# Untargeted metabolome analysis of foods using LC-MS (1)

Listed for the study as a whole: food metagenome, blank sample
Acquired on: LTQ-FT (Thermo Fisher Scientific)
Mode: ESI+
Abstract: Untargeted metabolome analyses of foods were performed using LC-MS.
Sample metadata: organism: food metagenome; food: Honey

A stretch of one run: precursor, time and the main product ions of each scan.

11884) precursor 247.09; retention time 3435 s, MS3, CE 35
104.9714 9
111.1164 3
123.0013 7
149.0605 12
159.5665 15
160.8296 21
163.1380 10
170.9740 7
173.1289 10
183.2415 12
187.0737 12
200.9909 24
203.0662 32
205.1427 17
211.1060 5
219.0799 5
228.9993 100
229.6917 3

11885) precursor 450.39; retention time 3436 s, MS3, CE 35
147.0720 4
177.2472 4
203.0568 15
204.0172 21
217.1775 100
231.9639 5
233.1288 58
234.1206 60
247.2310 50
248.1954 3
272.9539 3
274.2257 25
275.2707 10
305.1051 77
372.3091 3
379.6630 4
392.3735 4
435.3648 11

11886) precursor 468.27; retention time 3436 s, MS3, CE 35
176.9987 5
203.9585 9
217.2992 5
218.1678 3
233.0408 9
234.2285 76
248.1989 4
251.3208 4
274.4846 25
275.3003 7
292.4009 100
304.2464 11
305.3607 10
317.0269 10
322.1252 24
361.7932 11
450.4787 37
451.3701 60

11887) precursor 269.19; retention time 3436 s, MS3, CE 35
212.0674 32
213.1413 100
253.3803 8

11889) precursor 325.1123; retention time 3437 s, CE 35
126.9149 3
144.9264 5
162.8517 12
180.9604 2
212.0116 2
216.7726 5
223.0140 3
235.0491 4
240.1640 3
247.0718 4
253.0601 10
257.8620 3
267.1292 2
268.1713 82
269.1765 48
271.0912 20
288.8102 100
307.0383 23

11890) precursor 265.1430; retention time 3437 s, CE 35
137.0405 3
151.1598 2
152.8730 3
177.0605 1
181.0590 8
183.0104 3
187.1748 2
189.9746 2
190.9409 1
200.7843 7
205.0116 6
209.0161 11
211.0457 3
219.0989 15
229.2263 11
247.0330 100
248.0809 3
255.7741 5

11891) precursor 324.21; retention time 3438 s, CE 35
212.0504 3
234.1371 1
268.1570 100
306.2820 1

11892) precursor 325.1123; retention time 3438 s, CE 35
163.0394 7
163.9258 7
236.1127 4
245.0249 5
247.9545 4
262.2244 4
266.2041 5
268.1558 37
269.1789 100
270.1450 18
271.9412 8
289.2444 13
289.9391 55
291.0325 5
298.1562 6
308.2445 42
309.0789 9
318.0112 5

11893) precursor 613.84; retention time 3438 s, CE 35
234.2003 2
350.1759 1
365.1810 1
380.0949 2
420.3701 27
421.3054 2
433.2440 2
438.3838 16
450.4038 100
459.4106 1
468.2720 71
494.1442 1
505.0394 2
523.3388 3
553.2309 1
595.3601 3
596.1825 3
597.3469 1

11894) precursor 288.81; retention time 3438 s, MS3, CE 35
203.0514 100

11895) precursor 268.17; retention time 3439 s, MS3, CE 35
212.0645 100
213.0303 2
252.1965 9

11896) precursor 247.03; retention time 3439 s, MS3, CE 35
125.1200 15
147.3734 43
150.2239 9
187.2128 65
191.0834 14
203.1398 13
205.0517 20
211.0525 18
217.1354 12
229.2360 100
